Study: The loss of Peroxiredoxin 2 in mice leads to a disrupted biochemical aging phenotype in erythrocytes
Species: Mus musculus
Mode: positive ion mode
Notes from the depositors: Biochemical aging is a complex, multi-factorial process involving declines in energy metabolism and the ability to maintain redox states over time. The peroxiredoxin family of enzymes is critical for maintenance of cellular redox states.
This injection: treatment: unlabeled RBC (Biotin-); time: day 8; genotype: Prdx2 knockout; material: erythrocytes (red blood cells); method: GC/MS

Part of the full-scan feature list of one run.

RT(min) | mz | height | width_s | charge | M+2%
3.03 | 261.9 | 6.4e4 | 1 | - | -
3.05 | 280.6 | 1.0e5 | 2 | - | -
3.06 | 203.3 | 2.7e5 | 1 | - | -
3.06 | 201.8 | 1.4e5 | 1 | - | -
3.06 | 215.7 | 1.4e5 | 1 | - | -
3.06 | 94.3 | 1.0e5 | 1 | - | -
3.09 | 240.9 | 1.0e5 | 5 | - | -
3.10 | 206.4 | 6.9e4 | 1 | - | -
3.11 | 186.3 | 2.8e5 | 2 | - | -
3.11 | 166.0 | 1.1e5 | 1 | - | -
3.11 | 205.7 | 6.7e4 | 3 | - | -
3.12 | 143.2 | 2.9e5 | 2 | - | -
3.12 | 142.3 | 1.5e5 | 1 | - | -
3.12 | 128.2 | 1.5e5 | 2 | - | -
3.12 | 256.6 | 1.0e5 | 2 | - | -
3.13 | 159.3 | 2.0e5 | 1 | 1 | -
3.13 | 127.4 | 8.3e4 | 2 | - | -
3.13 | 157.3 | 7.1e4 | 2 | - | -
3.15 | 221.1 | 9.0e4 | 3 | - | -
3.15 | 96.3 | 8.2e4 | 2 | - | -
3.15 | 283.2 | 8.7e4 | 2 | - | -
3.16 | 161.1 | 6.7e4 | 1 | - | -
3.17 | 150.7 | 1.4e5 | 2 | - | -
3.18 | 242.2 | 1.8e5 | 4 | - | -
3.18 | 155.9 | 2.9e5 | 2 | - | -
3.18 | 144.5 | 2.2e5 | 1 | - | -
3.18 | 139.1 | 2.2e5 | 1 | 1 | 11
3.18 | 103.1 | 1.7e5 | 1 | - | -
3.18 | 99.3 | 1.3e5 | 2 | - | -
3.18 | 92.0 | 1.1e5 | 2 | - | -
3.18 | 138.0 | 8.8e4 | 1 | - | -
3.18 | 61.9 | 8.3e4 | 2 | - | -
3.18 | 118.0 | 7.4e4 | 2 | - | -
3.18 | 241.2 | 6.3e4 | 1 | - | -
3.19 | 52.1 | 3.0e5 | 1 | - | -
3.19 | 95.0 | 2.4e5 | 1 | - | -
3.19 | 87.1 | 2.0e5 | 1 | - | -
3.19 | 65.1 | 1.5e5 | 2 | - | -
3.19 | 51.2 | 1.5e5 | 1 | - | -
3.19 | 105.1 | 1.3e5 | 1 | - | -
3.19 | 130.0 | 1.1e5 | 1 | - | -
3.19 | 136.1 | 9.3e4 | 2 | - | -
3.19 | 179.9 | 9.2e4 | 1 | - | -
3.19 | 113.3 | 9.0e4 | 3 | - | -
3.19 | 106.9 | 8.7e4 | 1 | - | -
3.19 | 94.1 | 7.6e4 | 1 | - | -
3.19 | 124.9 | 6.5e4 | 2 | - | -
3.19 | 186.2 | 1.1e5 | 3 | - | -
3.19 | 184.4 | 8.5e4 | 2 | - | -
3.19 | 177.1 | 6.4e4 | 2 | - | -
3.20 | 119.7 | 1.1e5 | 1 | - | -
3.20 | 68.3 | 8.3e4 | 3 | - | -
3.20 | 89.0 | 6.4e4 | 4 | - | -
3.21 | 256.6 | 7.9e4 | 2 | - | -
3.23 | 130.5 | 9.0e4 | 2 | - | -
3.23 | 282.0 | 7.3e4 | 4 | - | -
3.24 | 86.8 | 9.9e4 | 2 | - | -
3.25 | 50.4 | 1.1e5 | 2 | - | -
3.25 | 96.1 | 1.3e5 | 2 | - | -
3.25 | 66.1 | 1.2e5 | 2 | - | -
3.26 | 186.9 | 9.2e4 | 1 | - | -
3.27 | 120.3 | 9.5e4 | 1 | - | -
3.27 | 257.2 | 8.6e4 | 2 | - | -
3.27 | 205.9 | 6.9e4 | 1 | - | -
3.27 | 186.3 | 7.9e4 | 1 | - | -
3.28 | 133.1 | 2.5e5 | 1 | - | -
3.28 | 175.2 | 1.1e5 | 1 | - | -
3.28 | 150.6 | 9.9e4 | 3 | - | -
3.28 | 132.3 | 1.2e5 | 2 | - | -
3.29 | 283.1 | 7.4e4 | 3 | - | -
3.29 | 93.1 | 6.9e4 | 4 | - | -
3.29 | 117.0 | 2.5e5 | 2 | 1 | -
3.29 | 158.0 | 1.4e5 | 2 | - | -
3.29 | 83.1 | 1.1e5 | 1 | - | -
3.29 | 282.2 | 1.1e5 | 2 | - | -
3.29 | 142.4 | 9.6e4 | 1 | - | -
3.29 | 265.1 | 7.2e4 | 2 | - | -
3.30 | 85.4 | 9.2e4 | 1 | - | -
3.30 | 68.2 | 8.7e4 | 1 | - | -
3.30 | 206.3 | 1.8e5 | 2 | - | -
3.30 | 115.1 | 1.4e5 | 2 | - | -
3.30 | 209.1 | 1.4e5 | 2 | - | -
3.30 | 145.1 | 1.3e5 | 1 | - | -
3.30 | 88.2 | 9.7e4 | 2 | - | -
3.30 | 186.9 | 9.4e4 | 2 | - | -
3.30 | 114.2 | 8.6e4 | 3 | - | -
3.30 | 54.1 | 8.1e4 | 2 | - | -
3.30 | 118.6 | 7.3e4 | 2 | - | -
3.30 | 113.9 | 6.8e4 | 3 | - | -
3.31 | 204.2 | 2.5e5 | 1 | - | -
3.35 | 104.0 | 9.0e4 | 1 | - | -
3.35 | 99.1 | 2.2e5 | 1 | - | -
3.36 | 283.2 | 6.8e4 | 1 | - | -
3.36 | 221.3 | 6.5e4 | 2 | - | -
3.37 | 96.1 | 1.4e5 | 7 | - | -
3.37 | 242.2 | 7.9e4 | 5 | - | -
3.37 | 65.2 | 1.8e5 | 2 | - | -
3.37 | 67.0 | 1.6e5 | 1 | - | -
3.37 | 113.1 | 1.2e5 | 2 | - | -
3.37 | 205.2 | 1.2e5 | 1 | - | -
3.37 | 206.0 | 7.0e4 | 2 | - | -
3.38 | 204.2 | 3.0e5 | 1 | - | -
3.38 | 189.1 | 2.8e5 | 2 | - | -
3.38 | 52.1 | 2.0e5 | 1 | - | -
3.38 | 191.2 | 1.9e5 | 5 | - | -
3.38 | 130.1 | 1.2e5 | 2 | - | -
3.38 | 119.3 | 8.0e4 | 3 | - | -
3.38 | 105.2 | 6.8e4 | 1 | - | -
3.38 | 186.9 | 9.9e4 | 2 | - | -
3.38 | 170.1 | 1.6e5 | 2 | 1 | -
3.40 | 85.1 | 2.7e5 | 2 | - | -
3.40 | 84.1 | 1.6e5 | 3 | - | -
3.40 | 51.1 | 8.1e4 | 5 | - | -
3.40 | 190.3 | 1.3e5 | 1 | - | -
3.40 | 120.6 | 1.0e5 | 1 | - | -
3.40 | 97.0 | 6.7e4 | 1 | - | -
3.41 | 157.3 | 3.0e5 | 2 | - | -
3.41 | 156.6 | 2.4e5 | 1 | - | -
3.41 | 99.1 | 1.9e5 | 2 | - | -
3.41 | 65.2 | 8.0e4 | 2 | - | -
3.41 | 140.6 | 7.1e4 | 2 | - | -
3.41 | 141.3 | 2.2e5 | 2 | - | -
3.41 | 53.1 | 1.7e5 | 1 | - | -
3.41 | 155.8 | 1.2e5 | 1 | - | -
3.41 | 132.1 | 1.2e5 | 2 | - | -
3.41 | 114.1 | 1.2e5 | 2 | - | -
3.41 | 98.2 | 1.1e5 | 2 | - | -
3.41 | 88.0 | 1.0e5 | 2 | - | -
3.41 | 66.4 | 9.8e4 | 4 | - | -
3.41 | 112.5 | 7.5e4 | 2 | - | -
3.42 | 64.0 | 2.1e5 | 2 | - | -
3.42 | 129.1 | 1.2e5 | 2 | - | -
3.42 | 125.8 | 6.3e4 | 2 | - | -
3.42 | 283.1 | 8.5e4 | 2 | - | -
3.42 | 241.3 | 7.5e4 | 2 | - | -
3.43 | 267.1 | 1.9e5 | 1 | 1 | -
3.43 | 194.2 | 6.4e4 | 1 | - | -
3.44 | 169.8 | 7.4e4 | 3 | - | -
3.45 | 116.2 | 1.0e5 | 1 | - | -
3.45 | 129.3 | 2.9e5 | 2 | - | -
3.45 | 87.1 | 1.3e5 | 1 | - | -
3.45 | 160.1 | 8.9e4 | 2 | - | -
3.45 | 98.1 | 8.4e4 | 1 | - | -
3.45 | 127.5 | 8.1e4 | 1 | - | -
3.45 | 103.7 | 6.4e4 | 2 | - | -
3.46 | 280.7 | 6.8e4 | 2 | - | -
3.47 | 206.2 | 1.0e5 | 7 | - | -
3.48 | 116.0 | 8.0e4 | 1 | - | -
3.49 | 96.5 | 8.9e4 | 2 | - | -
3.49 | 89.1 | 7.3e4 | 2 | - | -
3.49 | 267.1 | 6.5e4 | 2 | - | -
3.50 | 103.2 | 1.8e5 | 1 | - | -
3.50 | 119.1 | 1.2e5 | 2 | - | -
3.50 | 128.7 | 1.1e5 | 2 | - | -
3.50 | 65.4 | 8.7e4 | 3 | - | -
3.50 | 132.1 | 3.1e5 | 1 | - | -
3.50 | 158.1 | 2.7e5 | 1 | - | -
3.50 | 97.9 | 2.3e5 | 2 | - | -
3.50 | 118.1 | 1.9e5 | 1 | - | -
3.50 | 127.9 | 1.9e5 | 2 | - | -
3.50 | 78.9 | 1.3e5 | 2 | - | -
3.50 | 80.7 | 1.2e5 | 1 | - | -
3.50 | 159.1 | 9.2e4 | 1 | - | -
3.50 | 51.0 | 7.1e4 | 1 | - | -
3.50 | 104.1 | 6.6e4 | 1 | - | -
3.50 | 83.1 | 6.4e4 | 2 | - | -
3.50 | 129.4 | 2.9e5 | 2 | - | -
3.50 | 171.0 | 2.6e5 | 2 | - | -
3.50 | 80.0 | 2.1e5 | 2 | - | -
3.50 | 128.2 | 1.3e5 | 2 | - | -
3.50 | 97.4 | 7.0e4 | 2 | - | -
3.51 | 111.1 | 1.3e5 | 2 | - | -
3.51 | 186.6 | 7.2e4 | 2 | - | -
3.52 | 52.0 | 1.2e5 | 1 | - | -
3.52 | 280.6 | 1.1e5 | 2 | - | -
3.53 | 177.8 | 1.6e5 | 1 | - | -
3.54 | 178.3 | 2.8e5 | 1 | 1 | 13
3.54 | 151.1 | 2.6e5 | 1 | - | -
3.54 | 162.1 | 2.4e5 | 1 | - | -
3.55 | 186.2 | 2.7e5 | 1 | - | -
3.55 | 63.1 | 1.5e5 | 2 | - | -
3.55 | 50.4 | 9.4e4 | 2 | - | -
3.55 | 168.6 | 9.3e4 | 2 | - | -
3.55 | 185.6 | 8.2e4 | 2 | - | -
3.55 | 167.6 | 7.6e4 | 2 | - | -
3.55 | 76.1 | 2.8e5 | 4 | - | -
3.55 | 127.1 | 1.2e5 | 2 | - | -
3.55 | 111.2 | 7.6e4 | 1 | - | -
3.55 | 110.3 | 6.7e4 | 2 | - | -
3.55 | 155.2 | 2.9e5 | 2 | - | -
3.55 | 97.6 | 2.2e5 | 2 | - | -
3.55 | 79.1 | 1.0e5 | 2 | - | -
3.55 | 96.9 | 7.3e4 | 3 | - | -
3.55 | 154.2 | 7.0e4 | 3 | - | -
3.56 | 154.7 | 2.3e5 | 2 | - | -
3.56 | 96.0 | 2.1e5 | 2 | - | -
3.56 | 83.2 | 1.8e5 | 1 | - | -
3.56 | 126.2 | 1.4e5 | 1 | - | -
3.56 | 67.5 | 1.1e5 | 2 | - | -
3.56 | 132.0 | 9.5e4 | 2 | - | -
